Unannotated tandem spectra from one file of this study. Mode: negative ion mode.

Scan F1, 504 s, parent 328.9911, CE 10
162.0225|7
249.0337|9
328.9906|999

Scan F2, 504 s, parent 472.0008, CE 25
96.9589|207
100.9324|93
114.9476|49
116.9273|526
117.9275|38
126.9480|79
142.9429|80
154.9430|83
170.9380|56
184.9534|125
186.9329|54
194.9381|49
198.9331|64
212.9486|68
230.9588|999
231.9615|51
256.9386|73
274.9489|250
357.0498|50
428.0101|666
429.0132|105
472.0006|130

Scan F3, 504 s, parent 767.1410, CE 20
113.0225|94
175.0229|57
196.0420|41
372.0743|291
394.0563|999
395.0595|115

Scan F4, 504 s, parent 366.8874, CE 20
113.0236|66
160.8413|999
191.0342|36

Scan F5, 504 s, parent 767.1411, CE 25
113.0225|196
175.0230|73
196.0420|125
372.0744|163
394.0563|999
395.0595|108

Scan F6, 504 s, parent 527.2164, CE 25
145.0618|474
161.0243|62
240.9814|302
263.1039|999
448.0933|38

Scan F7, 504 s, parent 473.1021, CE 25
187.0071|999

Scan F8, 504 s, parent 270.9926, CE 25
191.0350|999
270.9921|91

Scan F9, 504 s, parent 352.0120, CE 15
272.0543|50
281.0103|13
308.0214|20
352.0112|999

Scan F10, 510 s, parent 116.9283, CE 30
99.9255|798
116.9282|999

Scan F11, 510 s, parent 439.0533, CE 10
96.9595|78
319.1032|62
320.1063|6
341.0852|63
342.0886|7
394.0575|69
439.0526|999

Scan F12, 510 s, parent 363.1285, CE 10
295.1401|464
317.1220|23
363.1277|999

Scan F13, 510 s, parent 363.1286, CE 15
295.1401|999
317.1221|31
363.1280|318

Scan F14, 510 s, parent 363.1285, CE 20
295.1400|999
363.1282|46

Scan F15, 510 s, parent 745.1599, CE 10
372.0751|999
373.0784|103

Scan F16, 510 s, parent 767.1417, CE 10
372.0752|134
394.0570|320
395.0596|35
767.1407|999

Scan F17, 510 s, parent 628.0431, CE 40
79.9572|33
100.0039|999
149.0607|503
175.0400|66
195.0663|108
250.0723|849
275.0233|172
297.0053|275
330.0291|99

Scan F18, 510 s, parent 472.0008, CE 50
59.0124|84
71.0125|35
84.9372|54
96.9587|375
98.9534|34
99.9244|81
100.9322|312
111.0075|48
114.9474|999
116.9272|861
117.9274|59
124.9322|87
126.9478|231
128.9631|141
130.9423|54
140.9632|47
142.9425|269
154.9429|147
156.9581|64
157.9295|36
158.9374|59
170.9376|44
181.0193|62
184.9531|244
196.0426|38
225.0435|60
230.9587|563

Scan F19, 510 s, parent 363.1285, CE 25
295.1400|999

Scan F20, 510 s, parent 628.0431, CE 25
250.0723|384
275.0233|122
297.0053|153
330.0292|999

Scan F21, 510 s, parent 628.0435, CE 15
275.0231|53
297.0053|91
330.0292|999
628.0418|136

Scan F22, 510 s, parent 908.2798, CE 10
529.1680|24
757.2144|22
908.2785|999

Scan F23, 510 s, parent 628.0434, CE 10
275.0233|44
297.0051|72
330.0292|711
628.0418|999

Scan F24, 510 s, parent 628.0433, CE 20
250.0723|80
275.0233|73
297.0053|115
330.0292|999

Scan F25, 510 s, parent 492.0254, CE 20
96.9588|999
113.0232|127
175.0236|74
196.0423|46
315.9920|40
372.0747|191
394.0570|122
395.0598|30
445.9995|92
492.0247|333

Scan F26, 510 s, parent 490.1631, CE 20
113.0244|47
175.0247|27
432.2030|387
490.1621|999

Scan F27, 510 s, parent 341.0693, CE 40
79.9573|166
80.9651|49
107.0501|432
187.0071|999
204.9987|73

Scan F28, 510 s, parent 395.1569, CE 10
394.9732|5
395.0408|20
395.0649|21
395.0971|11
395.1561|999

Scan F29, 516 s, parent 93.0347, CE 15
65.0394|7
93.0344|999

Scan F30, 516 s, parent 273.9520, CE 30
64.9518|62
79.9567|114
80.9467|50
80.9645|105
84.0448|82
96.9594|47
112.9366|999
116.0169|264
127.0505|43
128.0346|830
129.0379|38
144.9087|145
145.0610|33
162.0224|220
179.8398|37
192.9808|85
193.9946|74
209.9894|39
273.9517|30

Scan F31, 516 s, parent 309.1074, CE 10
241.1193|999
242.1229|46
309.1070|285

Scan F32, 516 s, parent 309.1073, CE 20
127.0508|31
145.0614|573
223.1085|31
241.1192|999
242.1228|50

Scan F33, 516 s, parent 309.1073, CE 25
127.0508|76
145.0614|999
241.1192|481

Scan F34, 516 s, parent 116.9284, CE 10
73.0293|10
99.9256|6
116.9283|999

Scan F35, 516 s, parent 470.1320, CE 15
113.0243|13
175.0246|9
182.0281|8
470.1307|999

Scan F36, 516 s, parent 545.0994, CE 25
187.0071|999

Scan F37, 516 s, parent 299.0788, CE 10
137.0243|27
241.1196|551
263.1040|44
299.0783|999

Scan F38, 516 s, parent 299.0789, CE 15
137.0243|53
145.0618|116
241.1196|999
299.0784|326

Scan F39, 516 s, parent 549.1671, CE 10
187.0070|999

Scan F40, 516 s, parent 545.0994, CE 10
187.0070|999

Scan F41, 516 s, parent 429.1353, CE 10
187.0071|999
429.1392|46

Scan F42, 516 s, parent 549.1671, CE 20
187.0070|999

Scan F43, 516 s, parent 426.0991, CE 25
113.0242|99
125.0354|40
137.0719|53
143.0461|308
181.0618|50
182.0280|782
225.0517|999
234.9925|87
243.0623|371
380.0869|112

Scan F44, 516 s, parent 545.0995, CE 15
187.0070|999

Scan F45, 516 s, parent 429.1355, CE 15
187.0070|999
361.1508|35

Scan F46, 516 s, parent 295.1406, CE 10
294.9788|5
295.1400|999

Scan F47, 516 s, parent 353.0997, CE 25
177.0194|41
223.0613|42
295.1400|999
353.0989|79

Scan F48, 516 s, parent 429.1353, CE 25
107.0501|44
187.0071|999
361.1509|56

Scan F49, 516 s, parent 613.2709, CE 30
295.1399|999

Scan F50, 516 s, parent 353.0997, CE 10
191.0561|5
295.1401|24
353.0987|999

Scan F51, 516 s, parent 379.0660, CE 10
193.0352|11
379.0651|999

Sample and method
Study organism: Homo sapiens
Title: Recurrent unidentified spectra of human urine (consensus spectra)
